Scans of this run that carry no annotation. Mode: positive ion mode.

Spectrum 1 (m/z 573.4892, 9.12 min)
[
571.737 | 73
571.703 | 88
571.462 | 68
571.380 | 73
570.356 | 95
538.908 | 77
519.384 | 58
506.794 | 63
505.401 | 100
503.404 | 65
487.963 | 58
319.182 | 75
317.171 | 57
316.328 | 58
315.007 | 50
301.975 | 52
297.239 | 58
270.971 | 60
236.942 | 62
227.202 | 80
215.093 | 75
119.080 | 90
]

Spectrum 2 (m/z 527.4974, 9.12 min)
[
525.338 | 38
525.281 | 100
524.832 | 42
524.365 | 38
508.327 | 44
492.682 | 35
480.898 | 47
477.800 | 38
468.385 | 35
461.383 | 42
455.779 | 52
445.068 | 35
416.249 | 35
377.209 | 51
337.285 | 35
289.150 | 39
286.715 | 43
257.196 | 47
253.979 | 38
216.209 | 35
184.894 | 37
134.997 | 56
]

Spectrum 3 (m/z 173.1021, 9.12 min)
[
160.093 | 96
153.179 | 36
145.085 | 64
140.975 | 100
126.135 | 94
116.976 | 81
]

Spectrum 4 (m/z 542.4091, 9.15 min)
[
540.297 | 50
540.004 | 20
539.860 | 26
539.359 | 48
539.259 | 26
538.825 | 19
507.310 | 35
493.916 | 23
477.948 | 35
475.341 | 23
473.209 | 20
458.963 | 24
400.752 | 24
376.105 | 20
375.098 | 23
359.032 | 22
325.925 | 27
299.264 | 22
270.976 | 100
261.159 | 26
136.005 | 26
135.003 | 41
]

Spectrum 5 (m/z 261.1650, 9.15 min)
[
259.101 | 81
259.086 | 100
258.736 | 83
215.230 | 39
152.181 | 80
127.929 | 56
]

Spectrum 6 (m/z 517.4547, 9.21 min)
[
515.340 | 42
462.105 | 39
447.371 | 35
442.652 | 36
396.421 | 50
388.254 | 39
383.009 | 51
382.051 | 40
370.873 | 45
335.959 | 50
315.004 | 40
309.999 | 42
270.983 | 89
245.055 | 44
235.126 | 44
234.127 | 38
233.110 | 100
227.202 | 39
206.967 | 39
173.103 | 42
158.962 | 41
132.986 | 33
]

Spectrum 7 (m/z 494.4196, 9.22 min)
[
492.801 | 35
492.382 | 45
492.280 | 100
492.148 | 67
491.282 | 62
455.137 | 55
451.383 | 69
451.341 | 93
430.903 | 69
384.011 | 60
380.959 | 55
379.911 | 62
375.194 | 80
355.957 | 60
351.156 | 76
316.009 | 53
300.228 | 73
286.944 | 25
270.968 | 71
153.046 | 93
134.999 | 91
90.980 | 84
]

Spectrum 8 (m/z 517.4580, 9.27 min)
[
515.424 | 69
515.357 | 78
515.296 | 54
515.207 | 65
503.114 | 66
503.012 | 100
381.306 | 77
368.773 | 48
315.995 | 82
315.003 | 92
276.771 | 48
274.106 | 68
270.985 | 80
260.725 | 54
247.016 | 58
245.118 | 45
234.115 | 58
233.117 | 51
226.954 | 74
184.886 | 65
147.069 | 60
134.998 | 68
]

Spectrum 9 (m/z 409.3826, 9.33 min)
[
409.384 | 100
407.334 | 56
407.208 | 98
394.396 | 60
376.128 | 81
370.288 | 73
343.907 | 60
315.278 | 48
302.962 | 56
289.285 | 65
271.985 | 67
270.981 | 71
251.827 | 54
243.941 | 71
237.148 | 81
218.990 | 48
216.119 | 100
206.858 | 71
200.139 | 63
188.844 | 94
135.000 | 71
103.907 | 67
]

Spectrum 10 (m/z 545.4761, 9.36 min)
[
543.383 | 73
543.192 | 31
531.379 | 35
519.110 | 51
512.836 | 45
490.307 | 41
479.235 | 33
477.933 | 32
474.290 | 32
407.339 | 34
375.173 | 37
373.025 | 35
353.246 | 32
338.956 | 30
305.161 | 39
296.220 | 35
275.219 | 36
270.978 | 100
261.142 | 31
236.182 | 35
217.166 | 34
199.820 | 37
]

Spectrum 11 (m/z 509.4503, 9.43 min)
[
507.396 | 29
507.324 | 100
507.209 | 27
506.362 | 26
505.973 | 26
490.464 | 43
483.926 | 28
472.457 | 31
411.301 | 27
409.261 | 28
399.075 | 25
395.842 | 24
375.968 | 26
375.887 | 25
339.349 | 29
315.001 | 44
309.987 | 46
292.189 | 28
260.133 | 28
228.117 | 37
203.179 | 33
96.081 | 32
]

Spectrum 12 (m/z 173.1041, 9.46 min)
[
171.093 | 100
164.126 | 87
159.964 | 69
137.142 | 69
118.065 | 96
]

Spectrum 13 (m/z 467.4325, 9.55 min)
[
465.371 | 48
465.306 | 61
464.551 | 39
455.719 | 57
453.254 | 51
417.761 | 49
381.329 | 84
379.322 | 54
371.123 | 51
355.030 | 48
321.867 | 38
315.009 | 54
314.120 | 72
301.025 | 51
275.105 | 48
265.962 | 89
262.879 | 54
226.944 | 59
217.103 | 100
208.950 | 62
201.865 | 69
135.004 | 80
]

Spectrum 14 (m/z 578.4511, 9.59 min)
[
578.453 | 100
575.932 | 38
575.412 | 64
574.893 | 45
553.372 | 45
541.299 | 38
452.001 | 50
445.966 | 65
442.946 | 34
393.207 | 37
337.132 | 38
332.152 | 42
331.988 | 34
321.217 | 36
300.180 | 42
281.242 | 37
280.282 | 41
270.978 | 42
251.240 | 47
247.025 | 41
241.161 | 41
225.104 | 37
]

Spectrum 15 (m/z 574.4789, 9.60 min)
[
572.842 | 51
572.266 | 51
571.899 | 48
571.421 | 62
571.374 | 52
571.291 | 52
571.043 | 64
557.602 | 51
549.418 | 78
547.428 | 62
417.334 | 100
406.951 | 48
355.942 | 48
347.222 | 54
315.002 | 47
313.306 | 61
304.058 | 54
291.160 | 53
283.225 | 53
281.967 | 53
260.959 | 47
244.937 | 61
]

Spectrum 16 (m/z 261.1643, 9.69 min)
[
259.072 | 100
259.050 | 49
209.918 | 6
204.080 | 67
202.862 | 34
191.068 | 57
150.868 | 14
142.943 | 46
]

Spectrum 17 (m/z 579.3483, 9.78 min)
[
577.433 | 16
577.388 | 15
577.324 | 14
577.269 | 18
548.321 | 21
517.982 | 19
511.256 | 14
487.347 | 23
483.213 | 18
439.212 | 23
400.962 | 18
369.395 | 14
347.214 | 15
314.387 | 18
281.181 | 20
210.920 | 32
166.909 | 17
165.929 | 18
164.918 | 100
142.942 | 14
139.974 | 13
135.004 | 15
]

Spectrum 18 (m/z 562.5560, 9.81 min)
[
560.895 | 100
560.405 | 48
559.401 | 80
559.355 | 42
536.194 | 52
530.362 | 80
430.919 | 49
428.943 | 52
425.873 | 45
406.946 | 58
393.225 | 65
391.160 | 80
362.906 | 62
355.206 | 42
316.009 | 64
315.001 | 61
294.951 | 51
289.970 | 65
270.975 | 52
226.956 | 71
177.116 | 51
135.006 | 75
]

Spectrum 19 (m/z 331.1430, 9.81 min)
[
329.321 | 28
329.194 | 59
329.083 | 94
307.087 | 43
289.193 | 93
289.149 | 68
272.168 | 100
265.953 | 76
258.057 | 96
232.287 | 74
217.099 | 85
197.976 | 67
185.045 | 74
178.988 | 76
134.997 | 74
]

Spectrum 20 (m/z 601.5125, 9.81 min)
[
599.344 | 98
596.325 | 63
594.528 | 77
578.700 | 75
535.968 | 60
473.346 | 72
465.074 | 60
432.114 | 83
406.312 | 66
357.136 | 58
319.183 | 65
318.984 | 66
317.185 | 62
314.984 | 65
303.183 | 71
288.054 | 60
273.111 | 77
270.979 | 100
198.997 | 68
135.003 | 82
122.104 | 60
93.074 | 71
]

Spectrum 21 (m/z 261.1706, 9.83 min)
[
259.111 | 80
259.081 | 100
243.889 | 45
220.096 | 48
174.129 | 47
173.914 | 60
115.967 | 44
]

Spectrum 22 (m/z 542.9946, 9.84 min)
[
541.405 | 40
540.450 | 31
540.316 | 30
539.867 | 32
523.499 | 35
507.298 | 33
474.934 | 31
472.903 | 32
406.957 | 80
404.908 | 39
375.079 | 36
362.931 | 39
338.962 | 48
336.929 | 35
294.905 | 29
270.974 | 28
268.968 | 34
268.273 | 34
263.157 | 31
226.957 | 38
200.943 | 36
135.005 | 100
]

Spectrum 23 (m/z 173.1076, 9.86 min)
[
160.966 | 82
159.103 | 78
158.967 | 82
151.088 | 70
148.980 | 82
148.917 | 78
145.090 | 100
95.043 | 88
85.896 | 58
]

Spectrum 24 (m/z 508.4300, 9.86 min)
[
506.379 | 36
505.331 | 34
492.476 | 24
484.025 | 23
461.358 | 46
425.161 | 35
371.155 | 28
359.002 | 23
271.120 | 23
270.975 | 32
265.957 | 21
265.299 | 26
243.134 | 35
242.920 | 35
239.954 | 25
200.100 | 33
191.058 | 29
175.948 | 31
150.971 | 29
142.938 | 100
142.914 | 36
77.877 | 28
]

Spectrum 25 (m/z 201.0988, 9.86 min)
[
199.121 | 94
161.115 | 100
156.068 | 98
135.002 | 96
]

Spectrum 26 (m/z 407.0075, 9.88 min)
[
405.423 | 18
405.202 | 41
405.074 | 30
365.132 | 34
363.279 | 26
341.119 | 31
337.099 | 34
276.165 | 39
271.975 | 44
270.977 | 100
226.953 | 34
202.984 | 19
135.005 | 85
]

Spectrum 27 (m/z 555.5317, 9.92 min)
[
555.529 | 45
553.932 | 99
553.410 | 100
553.289 | 50
552.912 | 58
552.360 | 91
552.293 | 49
512.285 | 81
511.281 | 70
491.228 | 47
469.227 | 42
465.201 | 44
420.843 | 65
354.057 | 71
314.996 | 43
311.214 | 48
293.226 | 44
270.976 | 42
265.130 | 49
202.996 | 64
142.942 | 92
135.008 | 63
]

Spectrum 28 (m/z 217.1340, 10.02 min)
[
193.093 | 8
119.948 | 100
78.084 | 63
]

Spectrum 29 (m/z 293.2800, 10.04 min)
[
291.146 | 61
230.853 | 22
226.948 | 100
225.027 | 65
160.136 | 67
142.123 | 58
102.091 | 62
]

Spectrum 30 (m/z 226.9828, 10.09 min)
[
225.104 | 20
209.102 | 22
189.169 | 13
187.102 | 19
185.102 | 27
184.983 | 16
184.959 | 3
169.071 | 21
168.058 | 35
167.141 | 21
163.956 | 9
158.959 | 100
143.958 | 29
142.987 | 7
142.933 | 33
120.076 | 25
109.098 | 37
99.970 | 33
90.980 | 67
]

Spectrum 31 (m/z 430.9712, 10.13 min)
[
429.301 | 15
429.256 | 15
429.161 | 17
401.249 | 19
366.421 | 15
320.863 | 22
318.231 | 11
317.291 | 19
315.284 | 4
294.927 | 18
287.129 | 20
226.950 | 100
226.281 | 20
158.997 | 4
158.961 | 16
135.002 | 16
92.901 | 15
]

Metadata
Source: Homo sapiens
MS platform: maXis
Study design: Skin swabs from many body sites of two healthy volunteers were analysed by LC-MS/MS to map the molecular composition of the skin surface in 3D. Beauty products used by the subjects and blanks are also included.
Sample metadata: material: skin swab; method: electrospray ionization (positive), C18 reverse phase, maXis Impact; clinical group: healthy; extract: ethanol-water (1:1)
Title: 3D molecular analysis of skin surface -man -Woman. MS/MS Data
